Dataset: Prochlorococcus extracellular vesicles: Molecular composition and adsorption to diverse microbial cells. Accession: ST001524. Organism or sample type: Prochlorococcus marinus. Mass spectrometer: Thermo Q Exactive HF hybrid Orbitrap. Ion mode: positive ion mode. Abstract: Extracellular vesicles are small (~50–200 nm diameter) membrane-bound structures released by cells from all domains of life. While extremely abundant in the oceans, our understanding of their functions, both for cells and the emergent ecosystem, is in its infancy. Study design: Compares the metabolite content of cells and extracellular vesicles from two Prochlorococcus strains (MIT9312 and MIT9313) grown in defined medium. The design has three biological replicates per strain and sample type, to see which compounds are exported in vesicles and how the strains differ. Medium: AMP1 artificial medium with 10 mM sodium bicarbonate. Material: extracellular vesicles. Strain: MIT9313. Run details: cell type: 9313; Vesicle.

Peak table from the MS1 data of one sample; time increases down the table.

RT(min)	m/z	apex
8.46	204.124	3.7e4
8.48	131.090	4.1e4
8.49	231.116	8.9e4
8.49	198.862	3.8e4
8.49	147.080	3.8e4
8.51	311.067	7.7e4
8.51	108.056	7.2e4
8.51	183.975	6.8e4
8.51	96.922	5.9e4
8.51	684.203	4.8e4
8.52	107.050	4.4e4
8.54	191.093	4.3e4
8.54	107.061	4.1e4
8.54	209.165	3.7e4
8.55	270.148	6.9e4
8.55	89.071	6.2e4
8.55	195.088	5.6e4
8.55	144.081	5.3e4
8.55	226.108	3.9e4
8.55	156.113	3.6e4
8.57	203.007	1.6e5
8.59	152.057	4.2e4
8.59	140.107	3.9e4
8.59	291.926	3.8e4
8.59	218.984	3.7e4
8.60	187.126	4.4e4
8.60	225.131	3.7e4
8.60	152.071	3.6e4
8.62	347.000	5.0e4
8.62	202.959	4.0e4
8.62	120.081	3.8e4
8.62	266.007	3.8e4
8.63	205.108	4.5e4
8.63	125.090	4.4e4
8.65	113.046	4.3e4
8.66	93.022	4.7e4
8.66	84.058	4.5e4
8.68	213.232	6.4e4
8.70	214.099	2.2e5
8.71	119.082	3.8e5
8.71	252.144	5.0e4
8.71	86.080	3.8e4
8.73	343.006	9.9e4
8.73	341.009	7.0e4
8.73	300.201	4.3e4
8.77	142.119	1.3e5
8.77	333.169	4.7e4
8.77	113.046	4.3e4
8.77	185.031	3.8e4
8.81	383.218	4.2e4
8.81	735.992	3.8e4
8.81	146.081	3.7e4
8.82	759.089	5.8e4
8.85	757.092	7.0e4
8.85	610.184	6.0e4
8.87	111.075	4.2e4
8.87	761.086	3.8e4
8.89	194.085	4.1e5
8.89	213.094	1.1e5
8.89	724.012	7.9e4
8.90	121.975	6.9e4
8.92	124.087	4.1e5
8.92	89.071	6.7e4
8.92	94.547	5.3e4
8.93	115.050	4.3e4
8.96	154.061	3.7e4
8.98	183.143	9.6e4
8.98	196.865	3.9e4
9.05	735.993	3.7e4
9.05	115.050	3.6e4
9.08	755.096	6.5e4
9.08	89.071	5.3e4
9.08	262.057	4.6e4
9.09	124.087	3.9e5
9.09	345.003	8.7e4
9.09	504.012	3.8e4
9.09	243.226	3.8e4
9.11	720.019	1.8e5
9.11	714.028	1.1e5
9.11	211.180	9.0e4
9.11	224.041	4.8e4
9.12	718.021	2.4e5
9.12	228.207	7.9e4
9.12	260.060	6.1e4
9.14	161.033	4.4e4
9.14	201.011	4.1e4
9.14	86.080	4.1e4
9.15	286.044	3.7e4
9.17	119.082	3.8e5
9.17	474.552	4.7e4
9.17	537.166	4.5e4
9.19	88.076	3.1e5
9.19	224.043	4.3e4
9.19	96.922	4.1e4
9.20	89.071	4.9e4
9.22	344.228	4.8e4
9.22	731.999	3.8e4
9.23	192.138	1.4e5
9.23	733.996	4.5e4
9.25	127.050	1.3e5
9.25	611.185	3.9e4
9.30	716.024	2.1e5
9.30	722.015	1.2e5
9.30	300.201	4.4e4
9.30	213.981	3.7e4
9.30	388.254	3.6e4
9.30	183.996	3.5e4
9.31	89.071	4.8e4
9.31	172.991	3.8e4
9.33	213.094	9.7e4
9.33	422.547	6.4e4
9.36	88.076	2.7e5
9.36	115.557	7.1e4
9.36	578.562	4.8e4
9.38	139.050	1.1e5
9.38	130.065	4.5e4
9.38	179.054	4.2e4
9.38	753.099	3.7e4
9.39	94.547	7.5e4
9.41	137.071	3.7e4
9.41	524.560	3.7e4
9.42	741.565	4.5e4
9.42	131.082	3.7e4
9.44	85.077	5.2e5
9.44	119.082	1.8e5
9.44	121.053	5.9e4
9.44	146.980	4.5e4
9.45	173.082	3.6e4
9.47	124.087	4.4e5
9.48	735.993	3.6e4
9.50	114.092	4.0e5
9.50	89.071	4.8e4
9.51	171.185	6.2e4
9.55	252.207	4.0e4
9.56	160.076	1.2e5
9.56	710.570	6.3e4
9.56	610.184	5.3e4
9.56	132.081	4.1e4
9.56	196.133	3.9e4
9.56	731.999	3.8e4
9.58	103.051	3.6e4
9.59	146.118	5.2e4
9.61	91.055	2.5e5
9.61	121.053	5.2e4
9.62	114.559	4.8e5
9.62	94.546	8.4e4
9.62	125.090	3.9e4
9.62	111.039	3.8e4
9.64	174.994	4.4e4
9.64	98.097	4.2e4
9.64	172.991	3.9e4
9.66	290.930	3.9e4
9.66	107.049	3.6e4
9.69	196.067	5.4e4
9.69	191.093	3.7e4
9.70	346.038	6.6e4
9.70	224.040	5.1e4
9.70	868.080	4.6e4
9.72	525.558	6.6e4
9.72	762.025	3.6e4
9.73	396.009	3.6e4
9.75	155.081	3.9e4
9.77	110.072	3.7e5
9.77	526.557	7.5e4
9.77	178.097	3.9e4
9.80	825.063	1.1e5
9.80	454.042	4.2e4
9.81	157.170	4.9e5
9.81	94.546	9.8e4
9.81	98.060	4.8e4
9.83	394.352	3.9e4
9.83	162.103	3.6e4
9.84	101.071	3.4e5
9.86	210.196	5.0e4
9.86	96.081	3.7e4
9.87	876.568	5.7e4
9.87	880.063	4.7e4
9.87	528.554	4.2e4
9.89	114.559	5.0e5
9.89	190.107	3.6e5
9.89	115.060	4.7e4
9.89	187.108	3.6e4
9.91	473.554	1.4e5
9.91	605.563	5.6e4
9.91	309.551	3.7e4
9.92	111.075	3.9e4
9.94	314.544	4.5e4
9.95	420.051	4.5e4
9.97	415.557	3.8e4
9.98	84.064	2.3e5
9.98	94.546	8.7e4
9.98	600.020	5.0e4
9.98	219.960	3.9e4
10.00	88.113	2.3e5
10.00	553.558	1.8e5
10.00	554.557	1.4e5
10.00	548.066	1.0e5
10.00	661.059	8.3e4
10.00	577.563	7.4e4
10.00	738.570	6.0e4
